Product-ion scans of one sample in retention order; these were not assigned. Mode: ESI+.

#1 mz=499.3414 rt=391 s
99.080:37 138.126:54 163.118:40 166.158:62 180.986:40 212.127:58 237.244:46 243.207:52 244.026:42 264.279:42 268.262:42 273.181:39 283.081:50 289.094:56 299.255:54 342.152:40 390.226:48 393.218:50 462.483:50 497.290:48 497.450:52 499.342:999

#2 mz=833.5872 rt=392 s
99.078:490 115.072:412 117.089:592 175.131:400 186.123:552 214.136:361 215.145:759 233.175:405 244.166:444 273.189:999 302.207:766 331.229:381 360.251:440 389.250:434 447.291:429 505.333:423 563.379:361 621.421:427 737.507:466 829.554:557 830.064:374 830.556:369

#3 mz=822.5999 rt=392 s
87.040:180 99.077:303 108.082:477 115.071:442 117.087:516 137.104:354 157.121:249 159.136:185 166.126:442 175.131:999 176.134:122 195.147:220 204.153:264 233.173:888 234.180:221 262.193:471 291.215:445 309.228:171 349.254:157 378.280:128 425.309:146 483.350:175

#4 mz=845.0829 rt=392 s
115.076:15 117.089:19 186.123:29 215.145:19 243.159:15 273.184:29 302.204:20 365.147:25 500.349:22 621.412:23 679.449:23 738.452:16 841.572:24 841.996:19 842.098:73 842.258:18 842.544:18 842.606:84 843.102:32 843.421:23 843.568:234 845.081:999

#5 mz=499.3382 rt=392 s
115.054:93 137.053:73 145.092:111 163.073:152 171.013:69 206.201:73 215.168:107 227.027:76 235.063:131 244.096:69 330.075:69 337.140:73 345.352:80 354.258:76 364.979:69 409.086:80 465.740:86 475.423:86 493.262:69 496.267:69 497.372:83 499.337:999

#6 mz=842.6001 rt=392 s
117.091:243 157.121:295 175.130:295 214.134:243 233.172:218 251.143:250 273.194:269 311.236:301 365.135:307 447.311:435 476.830:218 505.330:384 506.678:352 525.341:327 563.392:346 621.429:500 838.467:288 839.659:327 840.580:224 840.661:224 841.096:263 842.603:999

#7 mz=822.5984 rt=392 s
87.040:168 99.075:302 101.092:165 108.082:250 115.073:220 117.088:479 137.104:249 157.121:138 159.136:117 166.126:385 175.132:866 195.147:201 204.154:405 215.165:185 233.175:999 234.180:125 262.196:389 291.216:450 291.720:165 320.238:230 349.260:210 483.352:119

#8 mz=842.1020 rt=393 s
99.075:260 115.071:354 117.088:439 118.099:166 175.130:484 186.127:251 215.145:175 273.196:322 337.107:206 365.140:220 389.252:179 476.330:161 525.361:166 561.370:166 621.418:314 679.461:197 680.462:166 795.552:390 800.651:166 834.095:278 839.624:215 842.107:999

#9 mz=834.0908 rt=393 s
99.077:585 101.094:480 117.088:697 157.101:440 157.123:373 175.131:795 185.116:494 186.123:729 215.146:839 233.177:437 244.163:854 273.186:999 302.208:886 331.225:417 389.251:689 447.295:587 505.341:495 563.379:558 621.420:382 679.459:491 737.498:402 830.058:678

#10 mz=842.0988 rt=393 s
108.082:373 115.069:222 117.087:282 175.132:903 186.120:459 215.145:237 231.169:313 233.177:207 244.164:252 360.250:252 389.251:414 447.313:288 525.368:212 563.379:560 621.416:247 679.460:353 737.542:267 795.545:479 834.594:217 839.561:212 839.657:711 842.094:999

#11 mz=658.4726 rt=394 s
81.027:400 115.109:445 116.081:89 116.113:91 117.088:321 173.152:703 175.135:109 185.131:999 214.156:521 215.144:94 231.195:162 243.175:271 272.198:119 295.236:101 337.118:106 427.323:94 485.348:104 495.256:162 551.326:99 565.557:101 607.390:207 655.515:109

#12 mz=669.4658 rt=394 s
99.076:48 117.089:41 137.101:38 175.132:37 215.153:44 224.171:23 233.177:57 244.987:23 272.196:27 301.218:37 302.200:23 309.278:37 339.227:42 366.147:25 402.735:24 409.184:23 507.419:68 508.415:30 665.460:25 667.479:24 667.531:79 669.468:999

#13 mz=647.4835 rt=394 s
81.065:86 87.035:104 115.074:143 115.108:517 116.112:128 117.088:600 173.109:91 173.150:538 174.154:99 175.132:415 195.149:156 203.175:83 233.172:263 283.264:151 291.212:130 335.347:91 337.106:999 338.114:107 341.301:102 440.209:86 645.447:261 645.476:230

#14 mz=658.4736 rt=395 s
81.025:538 101.091:136 115.108:639 117.089:567 173.153:999 174.144:145 185.133:565 214.155:880 231.194:338 233.172:321 243.177:508 272.198:200 272.697:271 289.239:227 330.240:150 330.738:175 359.263:150 371.247:165 411.360:165 429.283:210 551.323:180 607.393:187

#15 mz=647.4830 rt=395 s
101.092:154 115.073:253 115.108:788 117.087:983 118.094:189 139.074:109 155.103:128 157.120:141 173.152:596 174.154:230 175.128:640 175.150:157 176.133:144 231.199:199 233.170:522 261.100:109 291.216:468 337.105:999 338.109:179 349.257:285 392.309:96 644.464:122

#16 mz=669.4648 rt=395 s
87.038:14 101.090:14 115.112:21 117.087:54 173.151:42 175.118:14 185.132:14 198.978:14 214.160:21 224.170:13 233.180:20 263.129:14 291.217:12 339.232:45 507.422:16 666.992:34 667.418:16 667.486:44 667.545:54 667.620:15 667.933:13 669.467:999

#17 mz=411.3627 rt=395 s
95.082:53 112.971:87 124.116:56 135.113:58 145.097:49 149.131:47 161.135:47 163.146:64 175.146:47 191.183:47 217.197:60 243.960:64 245.228:47 261.227:60 285.264:49 307.167:79 324.277:47 330.998:49 339.058:56 354.314:60 409.370:169 411.367:999

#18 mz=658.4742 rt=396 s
81.026:567 101.093:177 115.110:927 117.087:332 173.153:991 185.133:674 214.154:999 231.193:295 233.176:171 243.175:612 272.198:114 289.239:115 301.221:87 349.264:98 369.254:112 371.241:90 387.278:95 429.285:95 439.210:109 487.318:132 551.331:95 655.503:111

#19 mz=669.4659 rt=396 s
81.028:11 87.037:12 108.082:13 137.107:12 173.154:16 175.134:9 185.131:18 214.155:13 224.171:11 233.177:21 301.218:8 339.236:11 423.361:11 507.423:9 509.410:8 563.370:13 643.583:14 666.994:28 667.313:9 667.498:45 667.552:42 669.466:999

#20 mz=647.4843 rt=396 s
101.091:95 108.080:89 115.108:599 116.110:60 117.087:999 118.091:146 137.105:76 173.154:305 174.152:112 175.131:509 176.139:136 231.193:100 233.175:315 262.196:52 291.218:175 337.105:463 338.109:71 349.255:91 389.033:57 407.301:84 645.461:62 645.480:81

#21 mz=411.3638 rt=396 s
81.061:125 83.081:88 93.067:85 96.085:65 97.090:90 121.097:85 137.131:65 150.137:63 151.144:103 151.165:65 156.960:73 163.143:83 173.126:63 177.162:103 203.177:95 219.214:148 243.211:63 253.189:65 279.194:83 367.314:68 409.384:319 411.365:999

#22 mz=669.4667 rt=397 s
81.027:15 101.092:11 115.109:12 117.088:15 173.152:26 175.132:15 185.132:16 214.154:7 231.195:9 233.173:18 243.175:15 272.197:17 301.223:8 311.217:7 330.229:6 507.426:6 658.465:9 661.647:7 666.994:41 667.492:50 667.551:27 669.466:999

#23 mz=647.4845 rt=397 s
99.076:92 101.091:101 115.070:101 115.109:551 116.108:71 117.087:999 118.093:57 157.122:58 173.152:644 175.131:869 176.134:59 203.162:61 204.155:67 231.161:77 231.192:85 233.171:165 234.179:50 291.214:232 337.108:522 523.368:52 644.500:74 645.476:87

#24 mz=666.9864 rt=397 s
108.083:251 117.086:682 173.151:197 175.130:449 204.152:179 214.149:354 233.174:197 339.226:179 342.214:186 365.137:171 439.207:237 495.264:324 496.279:292 507.416:182 551.328:999 552.336:412 607.399:288 608.399:255 651.522:193 663.453:645 664.458:725 665.466:179

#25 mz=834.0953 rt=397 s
99.077:407 101.089:424 115.072:434 117.087:927 157.104:575 175.130:469 186.125:703 215.144:513 233.175:493 244.170:868 273.185:999 302.207:827 302.706:637 331.226:672 389.260:637 447.292:768 506.338:424 621.419:538 679.460:641 737.509:637 795.545:503 830.046:692

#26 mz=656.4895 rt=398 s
81.026:427 82.031:57 101.092:97 115.108:568 117.088:191 173.151:999 175.129:180 185.133:426 214.155:843 217.105:60 231.196:132 232.203:56 233.172:142 234.176:60 243.176:342 272.200:264 272.703:86 301.215:116 369.257:60 429.279:114 562.414:58 601.428:103

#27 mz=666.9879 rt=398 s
115.072:430 115.111:664 117.088:349 166.127:425 173.152:999 175.133:416 185.136:249 214.161:411 229.004:249 231.198:354 233.179:277 272.696:325 365.140:406 495.282:459 496.275:483 551.327:612 552.331:330 607.399:598 608.391:406 663.451:650 664.458:889 666.990:564

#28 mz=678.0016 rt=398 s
101.090:41 108.087:42 115.072:68 115.107:93 117.089:51 173.152:109 174.143:62 175.132:178 199.170:47 203.169:55 233.172:72 337.100:250 338.107:93 365.136:999 366.132:115 367.260:67 380.254:63 439.296:43 511.253:46 549.322:54 661.450:54 675.949:42

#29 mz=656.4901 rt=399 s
81.027:337 97.097:66 101.092:76 115.107:450 117.087:287 173.151:999 175.131:162 185.133:725 186.129:102 214.156:628 231.199:320 233.172:223 243.176:655 244.180:68 272.197:333 289.237:116 298.747:71 301.219:131 350.260:70 371.238:106 429.283:167 487.327:138

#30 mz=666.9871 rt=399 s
101.090:232 108.083:265 115.074:383 117.089:393 173.152:398 175.133:374 195.145:275 214.154:369 233.172:630 243.174:554 365.140:232 495.265:445 496.274:346 507.411:260 508.432:246 551.333:492 607.385:421 608.393:388 663.454:781 664.456:999 665.463:365 666.992:994

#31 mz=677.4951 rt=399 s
95.079:53 99.079:71 115.110:175 117.089:158 173.150:275 175.128:66 233.172:57 289.255:79 337.106:425 338.109:94 360.252:52 365.136:999 366.138:154 407.306:86 438.285:53 496.331:57 525.397:50 581.430:49 644.426:49 661.434:58 675.458:53 677.488:84

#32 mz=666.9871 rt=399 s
81.027:259 115.108:629 117.088:553 157.119:284 173.158:472 214.157:542 215.133:249 233.168:573 243.175:249 272.696:314 339.229:345 495.267:599 507.426:249 552.320:259 607.384:558 608.395:796 622.022:274 663.444:573 664.459:999 664.510:259 665.461:411 666.983:801

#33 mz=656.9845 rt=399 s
81.026:284 115.108:679 117.088:363 173.153:999 174.157:233 185.132:784 214.155:877 215.162:148 231.195:514 233.171:118 243.175:324 272.193:133 272.696:120 289.236:153 311.220:112 347.280:148 371.240:146 387.271:171 407.313:107 429.280:143 487.322:115 617.425:105

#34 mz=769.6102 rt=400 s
166.089:45 179.003:80 180.975:45 197.016:52 198.987:55 227.241:45 244.165:42 253.031:39 263.095:45 283.277:42 284.256:41 285.271:55 311.301:47 401.367:45 423.815:52 425.223:52 553.337:39 728.452:39 765.464:47 767.548:58 767.598:387 769.615:999

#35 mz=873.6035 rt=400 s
117.092:47 149.094:36 166.127:36 231.164:57 309.275:37 677.436:34 701.377:33 737.499:80 765.081:41 768.172:33 796.540:46 806.275:48 825.726:33 838.196:37 869.682:36 870.111:43 870.631:57 870.677:76 871.426:41 871.547:39 871.625:111 873.602:999

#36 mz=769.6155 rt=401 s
117.088:36 159.132:59 159.991:38 175.133:63 186.126:47 194.119:48 196.981:42 197.015:38 213.005:39 279.199:47 281.109:48 285.135:48 321.167:41 337.281:38 383.274:39 430.290:39 496.187:42 647.198:42 731.277:38 766.591:48 767.599:243 769.614:999

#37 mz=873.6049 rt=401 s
101.096:25 140.075:25 157.119:30 166.126:30 173.121:24 175.132:36 193.143:26 195.123:26 209.139:24 215.146:24 233.168:27 274.197:37 289.156:25 418.301:28 679.447:28 737.482:30 767.382:28 870.666:34 871.123:106 871.621:81 871.734:27 873.603:999

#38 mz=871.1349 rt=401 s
186.124:462 192.176:592 221.123:610 234.839:647 236.166:500 291.241:481 298.954:647 333.939:462 345.840:999 360.254:462 401.270:629 447.817:573 563.370:500 570.852:592 578.329:869 622.425:684 736.518:592 737.461:703 779.736:481 783.454:518 866.302:573 869.604:481

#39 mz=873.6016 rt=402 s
185.160:13 207.122:14 209.079:12 215.149:21 217.105:22 273.184:21 291.219:18 331.227:32 331.729:13 429.266:14 445.280:18 447.821:13 453.453:17 621.424:13 677.449:14 737.507:17 869.672:16 870.117:17 871.124:92 871.622:116 872.079:27 873.601:999

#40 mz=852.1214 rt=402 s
99.078:353 101.091:198 108.083:314 115.072:217 117.088:523 137.105:338 157.121:185 159.131:129 173.117:123 175.132:999 204.154:246 233.176:848 234.173:112 262.196:420 291.216:373 309.229:146 320.235:127 320.735:106 349.264:112 378.281:215 407.294:131 483.351:157

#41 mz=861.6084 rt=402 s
99.076:387 117.089:674 157.102:352 175.131:523 215.143:999 233.173:423 235.158:367 244.166:831 273.186:875 302.210:620 331.228:639 360.242:434 389.258:443 447.291:358 505.336:340 563.376:585 621.417:372 679.460:464 858.581:890 859.085:931 859.596:520 860.090:541

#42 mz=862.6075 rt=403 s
99.078:391 101.093:323 117.088:620 175.132:999 186.122:777 215.146:519 233.177:448 244.167:712 273.186:456 302.207:671 302.714:291 331.231:352 389.261:362 447.294:277 505.333:352 563.377:504 679.461:417 737.500:419 795.550:393 858.579:452 859.076:779 860.077:273

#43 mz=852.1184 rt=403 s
87.040:331 99.076:412 101.093:508 108.083:305 115.070:468 117.088:687 137.102:506 157.120:267 159.137:297 166.125:549 175.131:999 195.149:435 204.152:327 233.174:999 262.195:423 291.214:570 320.240:162 349.255:297 355.070:184 367.269:260 378.283:226 599.441:152

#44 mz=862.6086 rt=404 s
99.076:466 117.088:687 157.101:394 157.123:471 175.131:904 186.123:658 215.145:744 244.164:900 273.186:786 302.207:999 302.709:431 331.227:944 389.269:367 447.295:420 505.333:455 563.379:401 679.458:445 737.500:588 795.547:436 858.579:599 859.072:610 859.578:425

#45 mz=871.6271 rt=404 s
157.110:198 175.130:203 186.123:556 197.112:246 215.145:315 271.196:192 299.732:256 302.209:326 314.228:187 331.233:331 389.256:176 418.796:374 445.272:267 506.335:198 563.373:433 621.418:240 737.497:208 811.618:176 842.420:192 863.109:262 867.728:219 871.621:999

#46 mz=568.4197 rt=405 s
99.077:164 108.083:814 115.073:127 117.088:872 137.107:238 157.118:187 166.125:347 173.081:105 175.132:306 233.173:265 251.190:86 282.283:82 309.222:97 310.322:90 349.256:92 367.261:105 411.363:999 412.363:238 425.316:95 483.364:90 565.565:290 566.553:140

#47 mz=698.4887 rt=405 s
117.087:136 175.126:43 186.125:50 233.165:51 282.269:43 291.216:46 380.249:174 445.254:38 468.308:37 505.346:52 597.324:41 608.447:38 609.004:47 619.470:38 661.442:42 694.579:42 695.614:71 695.999:50 696.327:37 696.507:93 696.631:48 698.482:999

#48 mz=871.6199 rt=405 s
99.077:611 117.084:293 139.073:254 157.123:343 175.135:413 177.112:280 186.123:763 215.149:324 233.173:528 235.159:522 291.215:363 331.219:375 360.260:515 389.255:299 506.332:273 563.395:394 679.460:999 735.482:273 737.484:458 738.500:337 795.547:522 871.624:668

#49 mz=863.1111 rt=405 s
99.077:422 101.093:475 115.075:303 117.087:592 157.103:334 175.131:540 186.123:870 215.146:871 233.176:343 244.165:551 273.185:999 302.207:676 331.228:633 389.255:524 447.296:475 505.336:292 563.375:451 621.418:436 679.458:485 737.504:459 795.540:381 859.079:363

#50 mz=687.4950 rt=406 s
81.027:149 101.091:126 108.081:253 115.073:200 115.109:526 117.088:999 137.106:156 173.153:611 175.131:554 185.132:158 195.799:122 214.156:526 231.194:248 233.172:280 243.174:289 261.072:154 272.195:232 272.704:117 291.211:156 330.239:161 685.435:448 685.513:115

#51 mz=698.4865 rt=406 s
173.143:21 175.129:25 227.127:20 231.190:24 247.829:36 272.704:23 292.159:23 313.183:20 336.118:20 389.247:28 409.774:21 439.288:25 505.312:20 563.385:29 582.395:20 679.468:31 695.457:23 695.583:21 696.026:21 696.082:28 696.512:28 698.487:999

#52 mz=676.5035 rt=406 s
101.096:64 115.109:532 117.088:697 118.091:165 137.103:56 173.151:394 174.148:78 175.129:266 175.156:95 203.162:97 213.043:60 233.174:126 281.242:58 337.101:322 338.106:60 365.137:999 366.140:175 367.217:66 369.348:62 377.313:60 407.297:66 581.427:60

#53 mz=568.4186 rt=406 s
87.041:450 108.081:731 115.071:343 117.089:999 137.106:247 157.120:189 166.124:216 175.133:501 184.136:151 193.085:148 204.158:165 233.172:233 234.181:161 239.128:120 310.325:148 327.344:182 367.276:179 411.362:354 412.359:199 550.474:124 551.473:158 566.568:141

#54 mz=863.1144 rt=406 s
101.093:317 117.088:999 157.101:357 157.122:408 175.133:721 186.123:815 215.144:928 233.174:428 235.160:352 244.164:612 273.188:984 302.208:681 331.227:542 360.245:304 389.259:555 447.299:670 505.336:663 563.373:604 621.414:470 679.461:511 737.494:417 795.541:405

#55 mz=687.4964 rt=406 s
81.027:396 99.075:147 115.073:172 115.107:454 117.087:582 118.092:151 137.104:245 173.153:699 175.133:400 185.134:757 186.122:139 214.154:999 224.172:129 231.197:162 232.192:141 233.172:477 234.178:170 243.177:763 251.181:158 272.191:191 371.244:137 685.437:236

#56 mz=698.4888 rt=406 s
81.028:20 99.075:36 115.109:42 157.104:21 173.151:21 185.133:26 214.155:66 225.240:20 233.173:19 243.169:19 244.171:35 247.826:27 286.879:18 293.203:18 380.750:20 388.276:23 448.288:20 467.811:18 525.359:18 696.006:104 696.508:36 698.486:999

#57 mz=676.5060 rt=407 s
99.078:59 108.081:42 115.109:460 117.087:419 157.124:57 173.154:298 174.144:48 175.135:393 224.173:45 231.194:149 232.184:44 233.175:276 287.118:42 291.124:44 291.218:216 309.064:57 337.106:320 338.105:47 349.259:81 365.136:999 366.140:157 673.534:49

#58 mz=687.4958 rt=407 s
81.026:343 87.040:132 99.076:174 101.091:220 108.081:365 115.108:542 117.088:999 137.108:176 157.121:114 173.152:911 174.161:127 175.131:480 185.133:710 214.155:818 231.196:199 233.175:208 243.177:424 272.197:218 291.218:166 330.240:115 387.271:128 685.438:331

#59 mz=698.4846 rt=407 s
81.027:14 99.077:20 157.100:18 173.148:26 174.143:13 185.132:15 221.152:20 233.172:17 243.176:12 267.175:22 286.853:23 301.225:22 380.249:14 466.796:19 467.309:19 554.875:13 574.389:15 583.893:15 695.563:26 696.010:58 696.510:56 698.485:999

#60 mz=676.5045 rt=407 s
101.093:116 115.073:169 115.109:937 116.111:138 117.087:972 157.115:101 173.115:80 173.153:970 174.143:215 175.131:846 176.135:114 232.187:134 233.175:405 267.264:76 291.215:316 292.212:91 337.105:481 349.261:194 365.135:999 366.142:111 407.300:132 610.101:70

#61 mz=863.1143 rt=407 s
99.077:538 101.091:390 117.087:739 157.120:557 175.130:751 186.122:770 215.145:628 233.173:516 244.165:999 273.188:655 302.209:573 331.228:369 447.297:982 505.335:739 563.377:816 621.418:619 679.468:472 737.498:628 738.509:374 795.547:336 853.575:328 859.569:429

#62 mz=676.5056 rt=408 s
115.073:124 115.107:773 116.111:170 117.088:915 118.092:77 173.130:87 173.153:959 174.152:71 175.132:999 195.159:62 231.196:66 233.173:462 234.180:124 291.215:319 292.221:77 309.227:62 337.103:364 338.106:88 349.259:87 365.137:783 366.136:96 599.440:65

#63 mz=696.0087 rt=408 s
81.026:577 115.068:384 117.088:999 173.149:546 185.134:730 186.122:484 195.801:315 214.155:361 215.147:361 215.171:330 216.143:353 243.181:930 272.198:361 286.856:353 371.241:515 496.827:284 541.079:284 603.401:315 686.669:315 693.525:553 693.564:968 696.014:745

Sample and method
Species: Homo sapiens
Instrument: maXis
Clinical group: healthy
Material: skin
Project: DrugMetabolism
Accession: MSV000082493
